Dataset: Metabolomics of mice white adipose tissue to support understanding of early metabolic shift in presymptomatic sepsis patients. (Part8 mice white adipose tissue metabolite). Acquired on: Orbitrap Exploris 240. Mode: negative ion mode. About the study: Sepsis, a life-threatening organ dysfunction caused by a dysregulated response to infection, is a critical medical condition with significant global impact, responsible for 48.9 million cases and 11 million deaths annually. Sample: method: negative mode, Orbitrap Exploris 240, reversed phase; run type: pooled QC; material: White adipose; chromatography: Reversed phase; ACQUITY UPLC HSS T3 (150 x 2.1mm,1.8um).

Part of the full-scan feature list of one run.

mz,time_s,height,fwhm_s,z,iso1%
223.902,216,1.4e5,92,-,-
169.907,216,6.6e4,111,-,-
275.919,217,7.3e4,94,-,-
119.908,217,7.0e4,5,-,-
309.856,217,5.5e4,92,-,-
157.863,217,4.9e4,90,-,-
352.853,218,7.7e4,92,-,-
453.786,220,7.2e4,83,-,-
264.919,225,4.4e4,6,-,-
281.014,225,4.1e4,6,-,-
266.917,225,3.8e4,6,-,-
312.951,226,4.6e4,5,-,-
311.944,226,4.1e4,6,-,-
173.926,226,1.7e5,4,-,-
119.907,226,1.1e5,3,-,-
102.934,226,7.8e4,7,-,-
115.921,226,6.1e4,5,-,-
101.934,226,4.7e4,5,-,-
266.946,226,4.6e4,5,-,-
122.000,226,4.5e4,4,-,-
130.936,226,4.5e4,4,-,-
163.897,226,4.4e4,5,-,-
117.929,226,4.3e4,40,-,-
166.013,226,3.6e4,5,-,-
216.871,226,3.4e4,25,-,-
244.130,226,3.3e4,6,-,-
303.913,227,8.0e4,91,-,-
117.936,229,3.8e4,114,-,-
275.010,230,1.1e5,4,-,-
276.018,231,5.3e4,4,-,-
346.056,231,3.4e4,7,-,-
141.912,232,5.6e4,141,-,-
216.872,232,3.4e4,10,-,-
119.908,234,9.9e4,5,-,-
101.934,234,5.7e4,5,-,-
99.926,234,4.6e4,6,-,-
134.895,234,4.2e4,14,-,-
252.916,235,8.0e4,91,-,-
500.785,235,4.2e4,11,-,-
227.901,235,3.5e4,93,-,-
123.902,236,1.6e5,34,-,-
171.879,236,4.7e4,11,-,-
295.882,236,3.9e4,68,-,-
511.793,238,1.4e5,92,-,-
611.718,238,3.8e4,75,-,-
133.907,239,9.8e4,11,-,-
496.790,239,5.2e4,92,-,-
455.758,239,3.7e4,83,1,22
161.926,239,3.2e4,37,-,-
101.941,239,1.8e5,97,-,-
122.894,239,5.7e4,109,-,-
304.869,240,2.1e5,201,-,-
353.060,240,2.1e5,6,-,-
606.944,240,1.2e5,6,1,30
399.065,240,1.2e5,6,-,-
213.918,240,7.6e4,3,-,-
300.992,240,6.5e4,5,-,-
288.081,240,5.0e4,6,-,-
106.944,240,4.2e4,18,-,-
434.011,240,3.2e4,8,-,-
265.015,241,1.6e5,6,-,-
267.012,241,9.9e4,6,-,-
298.050,241,8.6e4,6,-,-
189.040,241,7.4e4,5,-,-
343.031,241,7.3e4,7,-,-
103.920,241,6.3e4,75,-,-
302.989,241,6.0e4,6,-,-
484.189,241,5.6e4,4,-,-
87.925,241,4.4e4,20,-,-
398.006,241,4.4e4,4,-,-
543.157,241,3.5e4,4,-,-
223.073,241,3.5e4,3,-,-
442.017,241,3.2e4,5,-,-
294.088,241,2.0e5,4,1,12
231.054,241,1.7e5,5,-,-
448.212,241,1.4e5,5,1,22
277.041,241,1.3e5,6,-,-
475.376,241,1.2e5,3,-,-
378.229,241,1.2e5,3,1,21
283.077,241,1.0e5,6,-,-
266.023,241,9.8e4,4,-,-
424.235,241,7.8e4,3,-,-
416.201,241,7.3e4,3,-,-
397.277,241,7.1e4,3,-,-
268.020,241,6.8e4,3,-,-
702.096,241,6.6e4,5,1,36
326.206,241,5.8e4,3,-,-
397.215,241,5.1e4,3,-,-
140.150,241,4.8e4,5,-,-
527.163,241,4.5e4,3,-,-
638.310,241,4.3e4,3,-,-
383.232,241,4.2e4,4,-,-
303.071,241,4.0e4,4,-,-
393.202,241,3.7e4,4,-,-
344.039,241,3.6e4,4,-,-
126.881,242,1.8e5,7,-,-
520.376,242,1.5e5,3,-,-
278.049,242,1.2e5,3,-,-
349.868,242,9.4e4,9,1,14
335.229,242,8.3e4,4,-,-
240.076,242,8.0e4,4,-,-
432.011,242,7.6e4,6,-,-
354.068,242,5.4e4,3,-,-
369.189,242,5.1e4,4,-,-
233.051,242,4.8e4,5,-,-
230.047,242,4.7e4,4,-,-
589.369,242,4.5e4,3,-,-
474.370,242,4.5e4,3,-,-
443.220,242,4.2e4,3,-,-
299.058,242,3.7e4,4,-,-
589.942,242,3.7e4,6,-,-
327.084,242,3.6e4,6,-,-
128.878,243,1.2e5,10,-,-
378.212,243,1.0e5,3,-,-
493.211,243,9.2e4,5,-,-
403.008,243,8.3e4,6,-,-
274.038,243,6.7e4,5,-,-
424.217,243,5.8e4,4,-,-
302.063,243,5.5e4,6,-,-
447.206,243,4.0e4,4,-,-
330.072,243,3.9e4,6,-,-
185.947,243,3.8e4,8,-,-
443.004,243,3.6e4,5,-,-
166.051,243,4.3e4,9,-,-
283.060,243,3.9e4,4,-,-
149.887,243,3.3e4,7,-,-
352.054,244,5.0e4,4,-,-
172.830,244,3.6e4,20,-,-
169.907,245,5.6e4,21,-,-
170.833,245,5.6e4,18,-,-
343.995,246,8.9e4,40,1,15
187.874,246,1.3e5,12,-,-
165.844,247,5.3e4,12,-,-
155.910,247,4.8e4,20,-,-
171.879,247,3.5e4,19,-,-
199.899,248,1.7e5,20,-,-
153.913,248,1.5e5,20,-,-
143.884,248,7.7e4,8,-,-
265.890,248,7.1e4,20,-,-
500.785,248,3.9e4,10,-,-
100.934,249,2.1e5,4,-,-
219.863,249,2.0e5,20,-,-
161.850,249,1.6e5,12,-,-
223.902,249,1.5e5,20,-,-
209.834,249,1.4e5,12,-,-
129.867,249,1.2e5,20,-,-
133.907,249,1.2e5,7,-,-
189.871,249,1.1e5,13,-,-
293.885,249,1.0e5,20,-,-
213.873,249,9.5e4,20,-,-
275.919,249,8.8e4,20,-,-
252.916,249,8.2e4,20,-,-
352.854,249,7.9e4,20,-,-
123.878,249,7.5e4,20,-,-
242.887,249,6.8e4,12,-,-
85.947,249,6.4e4,5,-,-
220.909,249,6.0e4,19,-,-
498.785,249,5.9e4,13,-,-
145.881,249,4.9e4,11,-,-
309.856,249,4.8e4,26,-,-
210.879,249,4.7e4,8,-,-
295.882,249,3.8e4,11,-,-
119.908,249,3.4e4,5,-,-
151.897,249,3.3e4,11,-,-
205.936,249,4.8e4,18,-,-
123.902,250,1.8e5,26,-,-
179.936,250,1.5e5,22,-,-
136.863,250,1.4e5,21,-,-
158.908,251,7.0e4,25,-,-
156.895,251,4.8e4,20,-,-
421.948,251,3.6e4,6,-,-
342.997,251,1.7e5,4,-,-
101.941,251,1.7e5,16,-,-
143.935,251,1.6e5,33,-,-
276.018,251,1.6e5,5,1,14
264.981,251,1.5e5,4,-,-
360.099,251,1.5e5,3,-,-
231.020,251,1.1e5,4,-,-
596.882,251,1.1e5,4,1,31
433.949,251,1.0e5,4,1,23
91.912,251,9.2e4,21,-,-
389.003,251,9.0e4,4,-,-
162.893,251,8.5e4,28,-,-
321.015,251,8.0e4,4,-,-
406.104,251,7.8e4,3,-,-
474.092,251,5.9e4,3,-,-
265.989,251,5.8e4,4,-,-
254.952,251,5.5e4,4,-,-
213.918,251,5.2e4,6,-,-
273.015,251,5.2e4,4,-,-
284.026,251,5.2e4,5,-,-
266.978,251,5.1e4,4,-,-
287.987,251,4.7e4,4,-,-
332.969,251,4.6e4,4,-,-
203.889,251,4.6e4,7,-,-
220.991,251,4.4e4,3,-,-
164.895,251,3.9e4,21,-,-
292.000,251,3.6e4,3,-,-
158.893,251,3.4e4,22,-,-
509.797,251,3.3e4,13,-,-
